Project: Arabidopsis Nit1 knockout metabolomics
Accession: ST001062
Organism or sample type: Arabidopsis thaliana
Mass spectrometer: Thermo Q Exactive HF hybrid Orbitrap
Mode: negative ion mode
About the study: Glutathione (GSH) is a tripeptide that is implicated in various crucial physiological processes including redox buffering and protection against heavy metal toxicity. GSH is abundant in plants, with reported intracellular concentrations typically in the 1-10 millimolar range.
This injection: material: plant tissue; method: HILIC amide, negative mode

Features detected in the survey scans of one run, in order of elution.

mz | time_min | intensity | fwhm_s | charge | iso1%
142.9492 | 8.47 | 4.1e5 | 3 | - | -
175.0604 | 8.47 | 4.0e5 | 3 | - | -
78.9564 | 8.47 | 3.1e5 | 2 | - | -
180.0589 | 8.47 | 3.1e5 | 2 | - | -
101.0708 | 8.48 | 1.1e6 | 2 | - | -
144.5813 | 8.48 | 9.6e5 | 2 | - | -
125.0346 | 8.48 | 9.4e5 | 2 | - | -
145.5419 | 8.48 | 8.3e5 | 2 | - | -
487.1786 | 8.48 | 6.2e5 | 4 | - | -
413.0946 | 8.48 | 5.4e5 | 4 | - | -
149.0860 | 8.48 | 5.2e5 | 3 | - | -
513.1463 | 8.48 | 3.6e5 | 2 | - | -
213.0490 | 8.48 | 5.5e5 | 5 | - | -
187.0718 | 8.48 | 4.7e5 | 3 | - | -
147.2179 | 8.48 | 4.3e5 | 2 | - | -
103.0025 | 8.48 | 3.3e5 | 2 | - | -
515.1388 | 8.49 | 4.7e5 | 2 | - | -
319.0912 | 8.50 | 5.9e5 | 4 | - | -
329.0870 | 8.50 | 4.1e5 | 4 | - | -
84.2691 | 8.51 | 9.6e5 | 2 | - | -
583.1285 | 8.51 | 6.9e5 | 2 | - | -
84.2707 | 8.51 | 4.4e5 | 2 | - | -
230.0391 | 8.51 | 4.2e5 | 3 | - | -
473.0739 | 8.51 | 3.5e5 | 2 | - | -
241.0118 | 8.51 | 1.4e6 | 4 | - | -
432.1503 | 8.51 | 2.9e5 | 3 | - | -
421.0982 | 8.54 | 3.9e6 | 3 | 1 | 11
373.0840 | 8.54 | 1.4e6 | 3 | - | -
417.0669 | 8.54 | 1.2e6 | 2 | - | -
403.0779 | 8.54 | 1.0e6 | 3 | 1 | 9
101.0232 | 8.54 | 8.5e5 | 19 | - | -
235.0458 | 8.54 | 8.2e5 | 4 | - | -
311.0445 | 8.54 | 4.3e5 | 2 | - | -
176.0435 | 8.54 | 4.0e5 | 2 | - | -
305.0450 | 8.54 | 3.8e5 | 3 | - | -
133.0032 | 8.54 | 3.6e5 | 8 | - | -
403.0108 | 8.54 | 3.4e5 | 2 | - | -
265.0566 | 8.54 | 2.8e5 | 3 | - | -
219.0143 | 8.54 | 2.5e5 | 3 | - | -
74.0234 | 8.54 | 3.5e6 | 3 | - | -
72.0078 | 8.54 | 1.8e6 | 3 | - | -
238.0428 | 8.54 | 1.5e6 | 3 | - | -
133.0071 | 8.54 | 1.3e6 | 6 | - | -
72.9918 | 8.54 | 8.7e5 | 6 | - | -
115.0138 | 8.54 | 8.4e5 | 3 | - | -
116.0059 | 8.54 | 7.1e5 | 8 | - | -
254.9913 | 8.54 | 6.6e5 | 3 | - | -
163.0240 | 8.54 | 6.3e5 | 3 | - | -
367.0741 | 8.54 | 6.1e5 | 3 | - | -
385.1215 | 8.54 | 5.9e5 | 3 | - | -
272.0867 | 8.54 | 4.7e5 | 3 | - | -
295.0672 | 8.54 | 4.7e5 | 6 | - | -
158.0198 | 8.54 | 4.5e5 | 3 | - | -
376.1101 | 8.54 | 4.4e5 | 3 | - | -
244.9633 | 8.54 | 4.4e5 | 3 | - | -
343.0983 | 8.54 | 4.0e5 | 4 | - | -
517.1638 | 8.54 | 3.8e5 | 3 | - | -
254.0154 | 8.54 | 3.7e5 | 4 | - | -
400.1113 | 8.54 | 3.5e5 | 3 | - | -
389.0584 | 8.54 | 3.3e5 | 2 | - | -
218.0666 | 8.54 | 3.2e5 | 3 | - | -
119.0338 | 8.54 | 3.2e5 | 3 | - | -
341.0951 | 8.54 | 3.1e5 | 2 | - | -
335.0625 | 8.54 | 2.5e5 | 5 | - | -
223.0281 | 8.54 | 2.4e5 | 3 | - | -
353.0365 | 8.54 | 2.4e5 | 3 | - | -
501.1113 | 8.54 | 2.3e5 | 3 | - | -
280.0131 | 8.54 | 2.2e5 | 3 | - | -
135.0287 | 8.55 | 3.3e6 | 2 | - | -
133.0406 | 8.55 | 1.6e6 | 4 | - | -
302.0721 | 8.55 | 4.4e5 | 3 | - | -
131.0451 | 8.55 | 3.5e5 | 2 | - | -
197.9895 | 8.55 | 2.8e5 | 2 | - | -
105.0312 | 8.55 | 2.6e5 | 3 | - | -
248.0777 | 8.55 | 2.2e5 | 3 | - | -
231.0596 | 8.56 | 8.2e5 | 3 | - | -
213.0781 | 8.56 | 3.5e5 | 6 | - | -
191.0555 | 8.57 | 3.3e6 | 6 | 1 | 8
225.0038 | 8.57 | 2.0e6 | 4 | 1 | 10
132.9846 | 8.57 | 1.7e6 | 4 | - | -
146.9649 | 8.57 | 1.1e6 | 2 | - | -
133.0083 | 8.57 | 1.1e6 | 6 | - | -
260.0250 | 8.57 | 9.3e5 | 4 | - | -
230.0393 | 8.57 | 3.5e5 | 3 | - | -
189.0123 | 8.57 | 3.3e5 | 2 | - | -
275.9989 | 8.57 | 2.7e5 | 3 | - | -
434.0791 | 8.57 | 2.6e5 | 3 | - | -
133.0004 | 8.57 | 2.3e5 | 6 | - | -
274.0572 | 8.57 | 2.2e5 | 3 | - | -
113.0347 | 8.57 | 7.1e5 | 2 | - | -
217.9914 | 8.57 | 4.7e5 | 2 | - | -
172.0219 | 8.57 | 4.0e5 | 3 | - | -
332.0837 | 8.58 | 2.1e6 | 4 | 1 | 11
299.0975 | 8.58 | 2.3e5 | 3 | - | -
254.9816 | 8.60 | 5.0e5 | 3 | - | -
95.0239 | 8.61 | 2.7e6 | 2 | 1 | 3
401.1416 | 8.61 | 1.4e6 | 2 | 1 | 10
301.0558 | 8.61 | 9.1e5 | 3 | - | -
329.0830 | 8.61 | 7.2e5 | 3 | - | -
100.9324 | 8.61 | 5.6e5 | 5 | - | -
269.0881 | 8.61 | 5.0e5 | 3 | - | -
199.0330 | 8.61 | 4.5e5 | 3 | - | -
173.0084 | 8.61 | 3.8e5 | 5 | - | -
148.0605 | 8.61 | 3.2e5 | 2 | - | -
404.1049 | 8.61 | 2.4e6 | 2 | 1 | 15
216.0234 | 8.61 | 2.3e6 | 3 | - | -
473.1628 | 8.61 | 2.1e6 | 2 | 1 | 16
263.0999 | 8.61 | 1.4e6 | 3 | - | -
132.9860 | 8.61 | 1.3e6 | 4 | - | -
133.0210 | 8.61 | 6.0e5 | 4 | - | -
111.0189 | 8.61 | 5.0e5 | 3 | - | -
303.0948 | 8.61 | 4.7e5 | 2 | - | -
186.0514 | 8.61 | 4.7e5 | 2 | - | -
194.0413 | 8.61 | 4.7e5 | 3 | - | -
439.1174 | 8.61 | 4.1e5 | 2 | - | -
231.9975 | 8.61 | 3.5e5 | 3 | - | -
70.0285 | 8.61 | 3.4e5 | 3 | - | -
517.1641 | 8.61 | 3.2e5 | 3 | - | -
189.0038 | 8.61 | 2.8e5 | 6 | - | -
168.9702 | 8.61 | 2.7e5 | 3 | - | -
271.9745 | 8.62 | 3.5e5 | 4 | - | -
387.1146 | 8.62 | 2.5e5 | 3 | - | -
114.0185 | 8.64 | 3.2e6 | 2 | - | -
231.0233 | 8.64 | 1.4e6 | 2 | - | -
300.0814 | 8.64 | 1.2e6 | 2 | - | -
174.0400 | 8.64 | 9.9e5 | 5 | - | -
308.9922 | 8.64 | 6.5e5 | 2 | - | -
367.0339 | 8.64 | 4.0e5 | 2 | - | -
532.1525 | 8.64 | 3.1e5 | 2 | - | -
116.0342 | 8.65 | 1.7e6 | 2 | - | -
190.0351 | 8.65 | 1.3e6 | 3 | - | -
206.0488 | 8.65 | 1.1e6 | 3 | - | -
74.0234 | 8.65 | 1.0e6 | 3 | - | -
598.0951 | 8.65 | 8.1e5 | 3 | - | -
98.0235 | 8.65 | 7.9e5 | 3 | - | -
517.1134 | 8.65 | 3.2e5 | 2 | - | -
290.9816 | 8.65 | 3.0e5 | 3 | - | -
173.0561 | 8.65 | 3.0e5 | 2 | - | -
168.0271 | 8.65 | 2.5e5 | 5 | - | -
84.0442 | 8.65 | 2.3e5 | 2 | - | -
91.0024 | 8.66 | 1.9e6 | 5 | - | -
383.1147 | 8.66 | 1.6e6 | 3 | - | -
353.0372 | 8.66 | 5.6e5 | 4 | - | -
245.9711 | 8.66 | 5.2e5 | 7 | - | -
231.0621 | 8.66 | 4.4e5 | 3 | - | -
105.0737 | 8.66 | 4.2e5 | 3 | - | -
339.0721 | 8.66 | 3.4e5 | 3 | - | -
244.0227 | 8.66 | 2.8e5 | 3 | - | -
419.0474 | 8.66 | 2.6e5 | 2 | - | -
318.1000 | 8.66 | 2.4e5 | 2 | - | -
129.0183 | 8.66 | 2.7e6 | 7 | - | -
337.0634 | 8.66 | 1.3e6 | 4 | - | -
96.9684 | 8.66 | 8.0e5 | 9 | - | -
151.0761 | 8.66 | 5.1e5 | 3 | - | -
168.9899 | 8.66 | 5.1e5 | 4 | - | -
250.0755 | 8.66 | 4.8e5 | 3 | - | -
304.0131 | 8.66 | 4.7e5 | 2 | - | -
175.0605 | 8.66 | 4.0e5 | 9 | - | -
416.1413 | 8.66 | 3.6e5 | 3 | - | -
147.0418 | 8.67 | 2.9e6 | 3 | 1 | 12
89.0232 | 8.67 | 1.2e6 | 9 | - | -
148.0573 | 8.67 | 6.7e5 | 3 | - | -
148.2231 | 8.67 | 6.3e5 | 3 | - | -
143.9142 | 8.67 | 5.4e5 | 3 | - | -
145.0134 | 8.67 | 4.3e5 | 4 | - | -
276.0726 | 8.67 | 4.0e5 | 6 | - | -
359.0454 | 8.67 | 3.2e5 | 2 | - | -
331.0553 | 8.68 | 1.5e6 | 5 | - | -
101.0232 | 8.68 | 9.3e5 | 18 | - | -
99.0076 | 8.68 | 5.1e5 | 6 | - | -
313.1157 | 8.68 | 4.1e5 | 3 | - | -
293.0993 | 8.68 | 3.5e5 | 2 | - | -
180.9805 | 8.69 | 4.0e6 | 4 | - | -
145.5609 | 8.69 | 1.3e6 | 4 | - | -
146.5311 | 8.69 | 1.2e6 | 4 | - | -
143.9114 | 8.69 | 8.2e5 | 3 | - | -
148.2259 | 8.69 | 8.0e5 | 4 | - | -
183.9701 | 8.69 | 5.3e5 | 7 | - | -
131.0340 | 8.69 | 5.1e5 | 3 | - | -
117.0182 | 8.69 | 5.1e5 | 2 | - | -
286.9742 | 8.69 | 4.3e5 | 8 | - | -
421.0663 | 8.69 | 3.7e5 | 3 | - | -
75.0075 | 8.69 | 3.6e5 | 6 | - | -
209.0451 | 8.69 | 6.7e5 | 7 | - | -
283.0494 | 8.69 | 6.2e5 | 5 | - | -
105.0181 | 8.69 | 6.0e5 | 7 | - | -
85.0282 | 8.69 | 5.4e5 | 6 | - | -
219.0507 | 8.69 | 4.3e5 | 6 | - | -
292.0677 | 8.69 | 3.4e5 | 6 | - | -
133.0194 | 8.70 | 8.9e5 | 2 | - | -
219.0983 | 8.70 | 6.2e5 | 3 | - | -
148.0321 | 8.70 | 4.4e5 | 10 | - | -
147.0419 | 8.71 | 2.4e6 | 1 | - | -
158.0450 | 8.71 | 1.9e6 | 4 | - | -
325.0567 | 8.71 | 1.9e6 | 7 | 1 | 13
321.1417 | 8.71 | 1.8e6 | 3 | - | -
87.0075 | 8.71 | 1.7e6 | 9 | - | -
343.1236 | 8.71 | 1.4e6 | 3 | - | -
278.0519 | 8.71 | 1.2e6 | 3 | - | -
221.0664 | 8.71 | 1.0e6 | 8 | - | -
